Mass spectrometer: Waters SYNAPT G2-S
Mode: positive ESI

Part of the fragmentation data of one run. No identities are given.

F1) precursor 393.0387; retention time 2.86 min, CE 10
393.0425:100 232.0591:38 72.0697:22 99.0699:22 263.0070:22 349.3647:22 389.9421:20

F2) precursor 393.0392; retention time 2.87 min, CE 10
393.0406:100 189.2043:82 306.9824:62 170.0188:55 123.9540:36 327.8263:35 113.0972:33 376.8471:29 244.1677:23 244.2241:23 261.1281:23 269.3246:23 85.9566:21 282.8230:21

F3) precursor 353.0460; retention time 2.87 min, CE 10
94.0599:100 344.8049:76 62.0441:47 154.9433:47 181.0675:36 179.0317:35 267.7622:35 294.9031:33 211.8430:33 295.7994:32 150.0309:29 179.0374:25 237.1848:24 158.9574:24 108.0200:23 247.0390:23 233.8385:21 213.2022:20 76.9800:19 94.1029:19 106.0397:19 139.8387:19

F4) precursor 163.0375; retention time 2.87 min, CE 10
163.0367:100 109.9988:97 125.9978:97 84.9609:94 117.0312:55 147.9665:48

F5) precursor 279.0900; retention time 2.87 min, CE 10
279.0901:100 83.9544:29 175.9861:29 261.8566:29

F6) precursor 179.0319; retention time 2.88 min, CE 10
140.9614:100 107.0503:45 108.1069:39 96.9702:35 72.9672:33 179.0331:29 140.9577:28

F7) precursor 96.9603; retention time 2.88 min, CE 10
52.7849:100 50.9070:89

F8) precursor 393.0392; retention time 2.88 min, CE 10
267.9012:100 264.8232:59 193.8262:56 323.0655:56 353.7068:56 393.0408:56 74.0460:52 80.9806:52 189.9332:52 291.7965:52

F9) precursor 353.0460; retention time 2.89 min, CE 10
179.0303:100 107.0491:66 123.0442:60 187.0378:49 148.0464:47 218.0525:36 76.9236:34 67.9657:31 264.9549:31 179.0374:28

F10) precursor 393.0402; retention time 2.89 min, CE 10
393.0425:100 356.8391:84 294.1036:58 168.9724:50 280.8070:48 297.2571:44 198.2082:34 275.7290:32 230.0303:29 312.7864:26 313.2776:26 102.9837:24 245.7217:24

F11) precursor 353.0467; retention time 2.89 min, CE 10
294.8374:100 347.7690:62 245.0542:50 150.0291:44 179.0297:40 93.0290:34 255.2720:33 335.0366:33 168.1461:31 314.3868:31 232.8396:29 261.0363:29 75.9213:27 181.8499:27 193.0299:27 251.8228:27

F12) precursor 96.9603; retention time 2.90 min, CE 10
82.6509:100 67.0741:88 85.5822:88

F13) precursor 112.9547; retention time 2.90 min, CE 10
75.7063:100 97.8991:100 64.6148:94 68.8341:94 108.6132:94 58.2965:88 80.5524:88 103.2209:88

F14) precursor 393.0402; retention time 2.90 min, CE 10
393.0345:100 355.7598:55 303.8307:30 164.0397:26 280.8803:25 254.9082:23 90.1197:22 140.9556:22 200.9141:22 78.0043:20 95.1051:20 100.0658:20

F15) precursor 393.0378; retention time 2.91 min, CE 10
131.1663:100 136.9300:89 173.2253:89 351.2254:84 345.4032:82 362.9575:71 233.0275:61 307.8397:53 92.8833:50 300.1767:42 378.2329:42 199.9097:37 200.0704:37 333.1401:37

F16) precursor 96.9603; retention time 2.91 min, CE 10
61.4296:100 68.2088:65

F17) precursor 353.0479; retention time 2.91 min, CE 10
177.8134:100 255.8669:92 108.0193:87 228.8451:74 335.0413:71 173.8385:68 133.0286:66 267.3346:63 261.2873:61 353.0499:55 266.8560:47 76.0828:42 199.7738:42 229.0904:39 148.0500:37 190.1802:37 190.8484:37

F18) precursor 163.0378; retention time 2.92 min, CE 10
135.0427:100 120.0789:69 146.0600:45 163.0350:43 71.0584:42

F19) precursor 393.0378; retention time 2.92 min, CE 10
365.0407:100 145.0312:69 139.8748:48 393.0328:40 299.2575:36 59.9000:28 365.0503:26

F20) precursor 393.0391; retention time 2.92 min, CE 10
138.8436:100 149.0226:100 233.0229:100 216.9630:98 393.0346:93 347.7625:81 187.7740:74 218.7631:67 289.0869:65 299.8060:65 295.0263:63 163.0391:51 111.0443:49 224.9509:47 203.0078:44 375.0425:44 377.0427:44 154.0907:42 187.1902:37 229.8485:35 221.9404:33 351.1679:33

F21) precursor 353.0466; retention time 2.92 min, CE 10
54.0052:100 246.1295:61 259.0164:58 55.9952:55 234.1599:55 312.3415:55 351.3357:55 266.9277:52 53.9344:48 179.0306:48 180.0702:48 234.8308:48 338.8510:48 137.1370:45

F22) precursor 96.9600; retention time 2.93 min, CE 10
79.9572:100 66.5632:96 92.4569:96 64.4644:90 77.5207:90

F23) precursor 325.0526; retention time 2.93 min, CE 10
248.8318:100 206.8732:72 51.0217:30 204.1528:30

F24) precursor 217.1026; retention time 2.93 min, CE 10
56.9651:100 132.1152:48 114.8657:42

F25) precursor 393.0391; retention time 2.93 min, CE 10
274.8031:100 375.4438:55 118.0543:51 279.0115:32 228.0795:29 193.0938:26 250.8359:25 393.0398:22 121.0362:19 334.1502:19 343.9954:19 133.0437:18

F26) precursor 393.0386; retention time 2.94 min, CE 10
216.8722:100 293.8010:82 324.7889:74 353.8225:74 308.3651:67 390.0887:67 259.8377:51 122.9263:49 257.8582:49 105.0059:46 337.7751:46 66.8991:41 116.9471:38 184.9208:38 184.9842:38 295.3461:38 126.0448:36 159.0387:36 177.7984:36 238.2513:36 260.0861:36 347.1944:36

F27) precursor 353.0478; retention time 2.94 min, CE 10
291.9467:100 181.8975:78 172.8596:62 142.1561:56 77.0383:49 189.8369:49 294.8319:42 94.0888:33 179.0298:33 197.8958:33

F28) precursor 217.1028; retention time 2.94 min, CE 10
113.9097:100 190.9375:85 124.8479:55 155.9601:48 179.9447:45 204.1416:45 66.0470:42

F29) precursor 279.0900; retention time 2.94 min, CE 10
279.0884:100 201.0443:88 195.9114:60 179.0776:49 156.8873:48 128.0618:45 201.8828:42 174.0490:33 270.9450:27 199.9623:25 102.0993:24 223.9334:24 68.0776:22 112.9964:22 198.0569:22 179.9129:21 187.0498:21 257.9371:21

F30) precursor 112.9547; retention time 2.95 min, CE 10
68.0317:100 80.8374:56 93.1537:56 62.9200:52 73.9388:52 98.3787:52 103.5108:52

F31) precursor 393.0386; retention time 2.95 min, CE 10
359.1287:100 309.0561:42 233.0225:38 249.0263:38 249.0491:32 220.8786:30 311.0305:30 109.9172:28 194.0088:28 297.2157:28 306.3040:28

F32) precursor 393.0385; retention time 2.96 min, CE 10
393.0372:100 240.8066:72 100.9957:52 130.0486:43 215.9014:39 301.8187:35 154.9763:29 205.0062:28 291.1100:23 316.9437:21 336.7978:20 388.3296:20 181.8428:18 223.1236:18 268.9235:18

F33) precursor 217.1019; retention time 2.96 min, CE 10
206.1162:100 217.1014:62 140.9079:56 139.8532:38 142.9775:38 198.1527:38

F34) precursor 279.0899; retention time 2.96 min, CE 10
279.0895:100 201.0426:64 173.0499:25 251.8921:14 132.9254:13 63.0501:12 193.1919:12 264.9033:12 273.3094:12 59.0648:12 90.9663:12 235.9093:12

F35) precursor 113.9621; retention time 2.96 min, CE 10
107.1414:100 61.2258:94 63.2935:94 65.6784:94 74.3942:94 61.3490:88 65.5702:88 69.9272:88

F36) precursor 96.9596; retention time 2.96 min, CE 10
57.3353:100 67.7635:84 81.5557:78

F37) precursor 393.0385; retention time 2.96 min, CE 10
365.0500:100 393.0359:76 230.9559:64 312.8400:61 224.8329:41 247.0733:34 292.7911:34 291.8001:31 292.9588:27 306.7938:27 112.9388:25 349.7318:25 187.0795:25 109.9252:24 172.7855:24 237.0788:24 337.8556:24

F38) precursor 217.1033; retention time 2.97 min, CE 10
217.1024:100 69.9025:52 129.0323:48 182.0283:32 204.1591:28

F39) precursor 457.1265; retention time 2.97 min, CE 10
457.1268:100 280.9902:10 451.0384:9 327.0559:7 51.9959:7 167.1280:6 420.7808:6 51.9321:5 111.0995:5 131.0197:5 149.8311:5 202.7596:5 250.8215:5 284.7902:5 303.2525:5 330.8001:5 341.9572:5 128.0029:5 181.0021:5 194.9932:5 226.1159:5 313.0648:5

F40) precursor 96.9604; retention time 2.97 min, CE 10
67.0722:100 88.6740:40 86.1198:38 62.6401:36 63.1870:36 71.3948:36 78.7754:36 86.2107:36 85.6766:36 51.3453:33

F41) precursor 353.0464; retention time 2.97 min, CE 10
337.8615:100 105.0311:91 179.0335:84 257.0341:80 252.8278:59 296.0433:55 345.8795:55 184.9895:45 81.8848:36 65.9696:34 92.0454:34 176.8412:34 199.9788:34 207.8458:34 266.7847:34 87.0267:32 167.0088:32 250.1833:32 267.1275:32 267.7922:32 275.7796:32

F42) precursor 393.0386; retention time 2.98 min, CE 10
393.0422:100 367.9223:56 379.7728:27 269.1996:21 196.9502:20 351.0252:20 81.1094:19 120.8824:19 368.8097:19

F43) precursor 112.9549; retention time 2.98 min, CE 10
80.7710:100 68.1667:87 87.4594:84 52.0124:79 68.8196:79 75.4877:79

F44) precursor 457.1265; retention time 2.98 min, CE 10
457.1285:100 229.8579:36 135.8646:21 239.8702:21 103.8535:20 438.9903:19

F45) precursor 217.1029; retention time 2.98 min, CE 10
217.1014:100 123.8446:39 117.0540:18 111.9925:17 181.8749:17

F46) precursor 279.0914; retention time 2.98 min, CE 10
201.0441:100 271.9929:64 122.9917:52 171.0423:48 70.9006:43 90.9059:39 265.0229:39 73.9444:36 101.0218:36 208.8636:36 54.9736:34 139.0841:34 141.9212:34 247.9197:34 265.9585:34 270.7148:34

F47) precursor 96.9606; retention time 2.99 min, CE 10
72.7079:100 68.4858:94 76.6565:94

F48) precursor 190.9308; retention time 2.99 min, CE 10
57.2053:100 107.8079:96 51.5146:84 115.6706:84 130.9647:84

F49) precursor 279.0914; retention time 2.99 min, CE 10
201.0432:100 168.9741:51 172.9896:41 171.0376:39 180.9196:28 171.8671:25 121.9242:20 75.0062:19 90.9820:19 201.0964:19

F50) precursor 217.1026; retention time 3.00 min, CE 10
217.0989:100 217.1042:56 136.9285:35 171.0919:30 159.8405:25 184.9277:20 89.8927:19 74.9514:18

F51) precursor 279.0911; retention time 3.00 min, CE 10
279.0895:100 181.0049:68 154.0717:66 199.8603:52 201.0430:52 169.0218:44 201.0474:40 171.8664:29 105.0320:24 270.0976:24 228.1152:19 82.0057:18 179.9616:18 188.0513:18 249.2666:18 237.8686:16

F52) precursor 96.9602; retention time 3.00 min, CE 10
85.6418:100 58.7889:93 72.4459:93

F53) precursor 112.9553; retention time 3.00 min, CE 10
63.1191:100 78.6029:100 58.8742:94 78.3539:94 83.7653:94 101.1761:94 71.5804:93

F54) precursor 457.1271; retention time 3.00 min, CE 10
457.1242:100 311.8318:52 332.6886:34 359.8415:30 126.8902:28 256.2673:27 60.9843:22 243.1502:22 416.3141:22 425.4226:22 441.7484:22 389.1937:21 393.7534:21 410.4865:21 442.4567:21

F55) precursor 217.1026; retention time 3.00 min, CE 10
217.1014:100 140.9106:90 64.9047:76 136.9188:76 120.9520:75 67.0447:71 87.9872:71 131.9485:71 141.0953:71 170.8719:67

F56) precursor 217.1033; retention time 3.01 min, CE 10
85.0966:100 136.9284:71 217.1046:69 131.9514:59 153.0537:59 70.8968:53 136.9182:53 76.9742:47 117.8672:47 180.9605:47 161.9903:44

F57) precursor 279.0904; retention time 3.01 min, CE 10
279.0885:100 171.8692:67 201.0447:67 151.9240:35 161.1977:35 268.7373:35 226.8658:33 66.9336:30 139.0219:30

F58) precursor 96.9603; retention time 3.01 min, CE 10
54.1062:100 55.6505:94 63.9082:94 66.4705:94 96.9565:88

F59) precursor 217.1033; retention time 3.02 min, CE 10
217.1005:100 118.9178:26 92.9763:14 171.1391:13

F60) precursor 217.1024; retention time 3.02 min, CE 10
63.9534:100 190.0580:63 76.0551:33 179.9404:24 198.1842:24 201.8833:24 201.9418:22

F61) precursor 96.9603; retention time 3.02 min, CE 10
53.4111:100 91.5299:83 67.6343:79 75.5634:79 88.4906:77 74.4593:74

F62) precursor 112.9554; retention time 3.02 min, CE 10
65.0911:100 71.8510:88 83.3780:88 96.2892:88 59.1817:82 65.4817:82

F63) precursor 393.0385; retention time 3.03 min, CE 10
308.0776:100 313.8867:78 290.8452:59 323.6656:56 65.0879:52 63.0251:47 148.1478:47 269.0062:47 158.0879:44 211.9194:44 278.2567:44 353.0009:44 363.0510:44
